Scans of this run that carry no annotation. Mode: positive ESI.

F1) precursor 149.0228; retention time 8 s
65.0368, 890;
77.0329, 148;
87.0414, 81;
93.0274, 252;
93.0646, 42;
105.0293, 229;
121.0213, 999;
121.0708, 72;
131.0468, 87

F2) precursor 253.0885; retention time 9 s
59.0626, 348;
116.9677, 697;
134.9796, 69;
195.0348, 999;
253.0889, 102

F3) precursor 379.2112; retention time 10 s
71.0879, 67;
149.0227, 708;
154.9332, 138;
172.9415, 62;
214.9541, 999;
232.9606, 162;
256.9614, 182;
256.9756, 154;
257.0024, 154;
257.9647, 127;
258.9573, 330;
275.0048, 258;
275.0182, 65;
276.9879, 131;
280.1037, 62;
362.2019, 75;
362.3147, 75;
379.2167, 168

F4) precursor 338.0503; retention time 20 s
71.0345, 224;
73.0304, 49;
88.0598, 161;
90.0557, 44;
105.0839, 45;
177.0324, 999;
179.0298, 872;
232.0292, 70;
285.0279, 106

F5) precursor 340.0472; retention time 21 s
71.0383, 170;
73.0351, 85;
88.0639, 137;
90.0612, 78;
177.0425, 342;
179.0399, 999;
181.0372, 334;
285.0478, 43;
287.0415, 80

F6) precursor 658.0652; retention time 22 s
177.0422, 185;
179.0424, 80;
232.0441, 128;
283.0528, 242;
285.0438, 364;
336.0508, 162;
338.0479, 999;
340.0477, 415;
389.0520, 264;
391.0605, 388;
393.0504, 152;
442.0454, 106;
444.0510, 282;
444.0685, 116;
446.0495, 627;
480.2283, 84;
497.0626, 267;
499.0549, 524

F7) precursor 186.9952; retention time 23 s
104.9921, 999;
112.8949, 679;
186.9955, 210

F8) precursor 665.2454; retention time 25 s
136.9394, 350;
138.9367, 261;
218.9445, 259;
222.9918, 234;
234.9156, 361;
292.8752, 508;
294.8693, 290;
300.9401, 293;
315.1378, 289;
316.9145, 227;
320.9242, 216;
400.9306, 350;
468.7838, 378;
564.9183, 200;
566.7484, 230;
566.7721, 209;
566.9157, 201;
665.2501, 999

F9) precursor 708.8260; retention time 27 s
136.9400, 224;
218.9432, 145;
234.9165, 570;
316.9193, 595;
332.8934, 641;
414.8978, 450;
430.8715, 51;
512.8725, 905;
528.8463, 117;
610.8475, 999;
708.8253, 489

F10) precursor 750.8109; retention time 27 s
112.8947, 160;
136.9415, 129;
292.8747, 842;
308.8474, 152;
316.9246, 338;
390.8501, 177;
414.8977, 125;
456.8786, 180;
472.8610, 731;
488.8298, 160;
496.8915, 143;
554.8469, 186;
554.8667, 180;
570.8290, 587;
586.8213, 157;
652.7870, 205;
652.8601, 187;
750.8038, 999

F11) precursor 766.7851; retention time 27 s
112.8965, 127;
136.9417, 193;
210.8762, 110;
218.9412, 146;
234.9168, 179;
292.8742, 999;
308.8502, 312;
316.9199, 179;
332.8934, 148;
390.8538, 356;
472.8535, 554;
488.8260, 731;
512.8842, 100;
570.8323, 911;
586.8098, 674;
594.8752, 150;
668.8080, 648;
766.7897, 959

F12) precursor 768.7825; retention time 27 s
234.9180, 204;
292.8749, 346;
294.8714, 509;
310.8439, 234;
316.9200, 255;
392.8516, 223;
392.9087, 569;
416.8982, 180;
472.8561, 191;
474.8474, 436;
490.8277, 601;
572.8251, 519;
572.8854, 286;
588.8074, 785;
610.7497, 254;
670.8023, 660;
670.8560, 190;
768.7837, 999

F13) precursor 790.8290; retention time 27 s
136.9399, 234;
218.9418, 349;
234.9157, 424;
300.9444, 68;
316.9202, 903;
332.8963, 547;
398.9224, 124;
414.8990, 654;
496.8985, 608;
512.8720, 834;
594.8727, 807;
610.8547, 745;
626.8276, 90;
692.7770, 133;
692.8378, 103;
692.8661, 241;
730.8167, 78;
790.8329, 999

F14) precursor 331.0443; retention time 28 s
56.9679, 26;
121.0083, 32;
124.0056, 32;
125.9848, 32;
126.0222, 34;
150.9747, 28;
163.0542, 45;
165.0332, 29;
181.0631, 72;
207.0433, 142;
225.0552, 217;
232.9873, 33;
251.0358, 78;
269.0451, 213;
270.9473, 313;
287.0532, 351;
305.0682, 26;
331.0462, 999

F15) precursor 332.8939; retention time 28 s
136.9407, 999;
234.9179, 677;
332.8958, 163

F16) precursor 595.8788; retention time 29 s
136.9426, 262;
137.9494, 117;
209.2033, 547;
219.9521, 221;
234.9215, 152;
316.9143, 487;
317.9398, 599;
376.9315, 193;
414.9018, 101;
497.8977, 999;
595.8804, 364

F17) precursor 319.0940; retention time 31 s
94.9301, 93;
136.9408, 207;
138.9384, 392;
160.8979, 40;
176.8780, 31;
176.9353, 61;
196.9435, 32;
218.9406, 92;
220.8990, 77;
220.9403, 177;
236.9162, 22;
236.9473, 53;
274.9060, 62;
319.0968, 999

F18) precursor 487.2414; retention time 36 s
59.0621, 402;
73.0789, 569;
100.1152, 999;
101.1158, 191;
119.0811, 400;
470.3332, 825;
470.3653, 619

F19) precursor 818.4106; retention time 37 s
119.0851, 107;
281.1386, 60;
387.1801, 246;
404.2044, 133;
415.2113, 999;
432.2371, 494;
818.4131, 159

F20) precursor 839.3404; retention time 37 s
425.1348, 289;
453.1660, 999;
839.3398, 118

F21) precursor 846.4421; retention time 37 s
119.0853, 114;
281.1379, 72;
415.2104, 999;
432.2372, 416;
846.4417, 169

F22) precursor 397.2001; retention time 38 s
91.0544, 30;
119.0863, 719;
120.0820, 78;
133.0659, 47;
146.0938, 39;
161.1059, 35;
163.1217, 95;
175.1252, 30;
176.1296, 100;
177.1328, 54;
199.1130, 44;
263.1290, 44;
267.1102, 30;
380.1989, 36;
380.2736, 49;
397.2007, 999

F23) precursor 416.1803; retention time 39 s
119.0858, 999;
120.0891, 605;
135.0804, 54

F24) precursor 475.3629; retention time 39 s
59.0626, 999;
60.0656, 186;
100.1126, 71;
376.2582, 484;
475.3645, 522

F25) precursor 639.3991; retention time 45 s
119.0851, 41;
225.1960, 999;
415.2119, 94;
437.1895, 69;
445.2442, 55;
453.1692, 155;
535.1580, 88;
639.3926, 716

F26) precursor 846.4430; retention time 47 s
119.0858, 97;
281.1381, 53;
415.2116, 999;
432.2383, 324;
846.4417, 118

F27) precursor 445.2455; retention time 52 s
59.0631, 234;
195.0378, 16;
251.0892, 10;
253.1861, 17;
271.2053, 30;
339.9673, 12;
364.3280, 15;
384.9760, 22;
385.2552, 9;
391.3569, 9;
403.0040, 10;
409.3106, 44;
410.3300, 14;
419.1780, 16;
427.3278, 30;
427.3559, 10;
428.3433, 30;
445.2428, 999

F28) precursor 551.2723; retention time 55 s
59.0613, 595;
137.0729, 140;
195.0389, 71;
253.0896, 91;
282.9853, 68;
357.0438, 54;
387.0380, 64;
453.1650, 964;
491.1285, 999;
498.3586, 54;
509.3084, 73;
513.1039, 129;
515.3621, 74;
516.3746, 129;
533.1116, 75;
533.3879, 117;
534.3900, 174;
549.5112, 57

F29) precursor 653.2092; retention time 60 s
59.0624, 109;
195.0417, 44;
376.2797, 12;
437.1884, 17;
453.1658, 17;
459.3231, 13;
539.4153, 9;
556.4361, 66;
573.0804, 9;
592.9264, 19;
593.0535, 19;
593.1532, 10;
593.2701, 10;
593.3730, 48;
609.2736, 29;
635.1993, 20;
635.3470, 15;
653.2150, 999

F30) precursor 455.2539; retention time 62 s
59.0626, 482;
263.1270, 23;
455.2546, 999

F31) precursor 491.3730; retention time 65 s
59.0633, 746;
368.9760, 193;
369.0028, 239;
377.3307, 371;
387.0021, 687;
403.3392, 202;
403.3585, 615;
431.0017, 208;
431.1778, 278;
431.2356, 278;
431.2520, 139;
432.2174, 378;
435.2224, 239;
455.3466, 561;
456.3646, 163;
473.3325, 218;
473.3662, 999;
474.3340, 333

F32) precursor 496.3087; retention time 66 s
83.0879, 39;
100.1122, 329;
119.0871, 123;
197.1896, 48;
263.1287, 735;
283.1767, 133;
397.2003, 632;
461.3256, 43;
461.3605, 34;
479.3587, 49;
479.3882, 67;
494.7146, 36;
496.3054, 999

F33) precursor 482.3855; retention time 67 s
89.0576, 65;
133.0860, 102;
177.1142, 155;
184.0681, 117;
279.2287, 286;
279.2435, 95;
283.1758, 541;
305.2127, 88;
361.2675, 72;
383.3211, 164;
387.3274, 219;
401.3345, 127;
411.3290, 398;
429.3371, 779;
447.3519, 999;
465.3490, 563;
465.3687, 538;
465.3919, 137

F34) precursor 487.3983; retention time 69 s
59.0627, 261;
69.0725, 100;
155.1487, 50;
263.2421, 324;
299.2570, 276;
392.3582, 831;
416.3816, 245;
434.3695, 999;
452.3805, 425;
452.3895, 255;
469.3040, 260;
487.3970, 176

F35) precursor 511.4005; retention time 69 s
237.0803, 137;
250.1831, 35;
275.2781, 185;
296.2481, 115;
317.1616, 79;
344.2655, 124;
351.2597, 83;
390.9650, 88;
430.3652, 231;
440.3528, 210;
458.3608, 190;
458.3824, 214;
476.3884, 239;
493.3975, 222;
494.4037, 594;
496.2350, 99;
511.3987, 999

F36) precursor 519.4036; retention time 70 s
81.0712, 57;
104.1082, 194;
184.0756, 713;
185.0763, 173;
389.3383, 42;
437.2038, 133;
442.2432, 67;
501.3168, 999;
501.3760, 95;
501.3981, 143

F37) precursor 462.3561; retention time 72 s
73.0473, 52;
119.0858, 89;
129.0684, 70;
135.0786, 59;
161.1351, 78;
185.1332, 111;
187.1458, 54;
195.0377, 171;
221.1548, 213;
223.1707, 271;
301.2184, 142;
341.0378, 151;
409.3121, 372;
427.3168, 85;
429.0866, 212;
445.3039, 173;
445.3270, 999;
462.3621, 710

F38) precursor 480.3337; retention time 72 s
71.0896, 36;
223.0646, 82;
247.2010, 67;
247.2160, 33;
281.0463, 95;
291.2243, 48;
408.7428, 86;
420.1677, 87;
420.1786, 145;
420.9775, 58;
427.3307, 88;
445.3105, 149;
463.1330, 30;
463.2621, 122;
463.3345, 152;
463.3684, 61;
471.8168, 334;
480.3297, 999

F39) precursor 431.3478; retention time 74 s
59.0618, 832;
116.9701, 62;
195.0358, 237;
237.0810, 197;
308.9629, 71;
387.2633, 104;
414.3115, 102;
431.3467, 999

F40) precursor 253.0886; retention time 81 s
59.0631, 400;
116.9681, 596;
134.9792, 83;
195.0368, 999;
253.0907, 64

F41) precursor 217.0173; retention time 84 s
98.9749, 118;
129.0681, 7;
158.0110, 162;
158.0380, 25;
217.0190, 999

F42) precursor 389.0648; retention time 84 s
116.9679, 347;
134.9788, 49;
195.0360, 999;
371.0553, 238;
389.0630, 59

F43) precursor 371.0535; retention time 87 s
59.0613, 219;
114.9562, 53;
116.9686, 448;
117.0096, 54;
134.9740, 106;
149.0389, 81;
159.0234, 251;
195.0341, 999;
195.0640, 93;
268.9609, 136;
279.2321, 139;
329.0105, 226;
371.0578, 688

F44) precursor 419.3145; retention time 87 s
71.0875, 11;
73.0355, 22;
85.1001, 18;
85.1079, 30;
89.0651, 49;
127.1517, 22;
133.0785, 22;
140.0829, 23;
149.0198, 75;
155.0987, 16;
318.1956, 241;
326.7088, 70;
373.3188, 38;
401.2837, 39;
402.3573, 52;
410.7921, 53;
419.3087, 999

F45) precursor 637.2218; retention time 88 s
59.0626, 140;
133.0874, 18;
177.1150, 17;
211.1293, 12;
292.2344, 11;
294.2440, 14;
443.2968, 39;
522.3407, 19;
533.1837, 7;
577.3321, 10;
577.3768, 20;
577.4050, 15;
599.3619, 30;
601.3832, 10;
619.4098, 21;
620.4311, 116;
620.4711, 10;
637.2207, 999

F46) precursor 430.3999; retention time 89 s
59.0656, 678;
119.0829, 74;
195.0356, 284;
251.1855, 538;
267.1633, 999;
268.1658, 389;
269.1676, 334;
310.2291, 120;
328.2330, 246;
341.1866, 502;
413.3017, 552;
430.4027, 282

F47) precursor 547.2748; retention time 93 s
89.0602, 56;
133.0872, 89;
165.0913, 48;
177.1131, 44;
184.0726, 92;
247.2070, 55;
248.2086, 55;
291.2325, 100;
292.2330, 130;
336.2571, 40;
403.2347, 78;
404.2377, 189;
529.3664, 108;
530.3739, 999;
547.2799, 63

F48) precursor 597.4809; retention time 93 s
59.0631, 213;
59.0881, 14;
104.1136, 29;
403.3068, 38;
535.2808, 54;
579.1857, 45;
579.3351, 23;
580.1657, 154;
580.1907, 34;
597.4832, 999

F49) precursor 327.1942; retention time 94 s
91.0555, 48;
103.0407, 54;
119.0854, 999;
147.0814, 51;
207.1028, 74;
235.1460, 49;
267.1621, 164;
285.1742, 67

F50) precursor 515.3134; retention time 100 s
104.1057, 68;
162.9469, 29;
163.0154, 30;
236.9860, 21;
240.0957, 43;
260.9262, 34;
313.2729, 69;
330.2073, 38;
419.1920, 19;
419.2651, 19;
431.1882, 62;
449.1887, 20;
475.2096, 59;
478.2613, 81;
478.3271, 156;
485.7739, 73;
513.6677, 21;
515.3141, 999

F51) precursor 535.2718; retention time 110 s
59.0629, 207;
195.0307, 12;
228.9983, 20;
232.9827, 21;
255.1574, 11;
256.9696, 13;
341.2473, 8;
341.2656, 54;
435.1718, 32;
457.2040, 10;
475.2437, 10;
475.3513, 10;
477.2179, 33;
518.2586, 11;
518.3800, 11;
518.4128, 13;
535.2717, 999

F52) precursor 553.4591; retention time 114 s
59.0628, 296;
184.0727, 40;
195.0328, 45;
238.1625, 21;
278.2124, 20;
331.1440, 38;
475.3853, 19;
491.3100, 19;
493.2879, 38;
493.3229, 23;
495.3397, 65;
500.4255, 15;
517.3562, 35;
518.4055, 31;
535.2148, 16;
536.2961, 16;
536.4113, 84;
553.4552, 999

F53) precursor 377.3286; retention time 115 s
59.0625, 372;
195.0362, 68;
195.1230, 41;
238.1650, 34;
256.9626, 450;
274.9750, 103;
319.1936, 797;
337.1954, 42;
337.2042, 76;
342.3105, 47;
359.2882, 58;
360.3323, 58;
377.3286, 999

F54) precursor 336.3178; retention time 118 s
89.0609, 240;
133.0851, 61;
151.0969, 999;
301.2903, 64;
319.2889, 579;
336.3202, 609

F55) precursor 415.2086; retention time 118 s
59.0681, 14;
119.0864, 339;
133.0871, 16;
135.0801, 43;
149.0317, 17;
192.9592, 26;
195.0350, 26;
207.9979, 27;
221.0807, 21;
240.1014, 57;
275.1545, 75;
295.0113, 24;
303.0821, 104;
309.2150, 41;
319.1940, 194;
415.2115, 999

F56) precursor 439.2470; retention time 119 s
319.1942, 999;
320.1996, 44;
337.2048, 91;
379.2174, 128;
422.3561, 56;
439.2494, 157

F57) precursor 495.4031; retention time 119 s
59.0614, 46;
133.1034, 52;
185.1393, 82;
195.0320, 63;
217.0179, 134;
263.2337, 49;
315.2789, 80;
317.2429, 202;
335.2680, 28;
343.2785, 56;
417.3816, 370;
431.3791, 94;
441.3675, 546;
441.3862, 127;
459.3803, 643;
477.3858, 342;
477.4042, 297;
495.3989, 999

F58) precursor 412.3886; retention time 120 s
59.0627, 720;
100.1084, 107;
217.0180, 449;
218.0207, 529;
232.9816, 35;
293.0096, 118;
370.0632, 59;
377.1915, 30;
395.2198, 46;
395.2998, 30;
412.3905, 999

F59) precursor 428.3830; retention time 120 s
59.0627, 876;
85.0361, 108;
89.0624, 198;
97.1068, 46;
121.0670, 50;
133.0912, 54;
209.1217, 101;
271.1545, 999;
285.1773, 118;
313.2681, 83;
337.1955, 43;
346.0251, 43;
411.3111, 423;
411.3543, 142;
428.3870, 952

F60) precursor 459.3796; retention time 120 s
59.0629, 360;
265.1339, 39;
319.1809, 28;
401.1858, 79;
401.2003, 16;
441.3317, 83;
459.3734, 999

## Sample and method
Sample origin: Homo sapiens
Clinical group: bipolar disorder (type I)
Method: positive mode QTOF
Material: fasted plasma
Title: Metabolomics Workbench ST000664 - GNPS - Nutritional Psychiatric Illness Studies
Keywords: Metabolomics Workbench, ST000664, MS analysis
MassIVE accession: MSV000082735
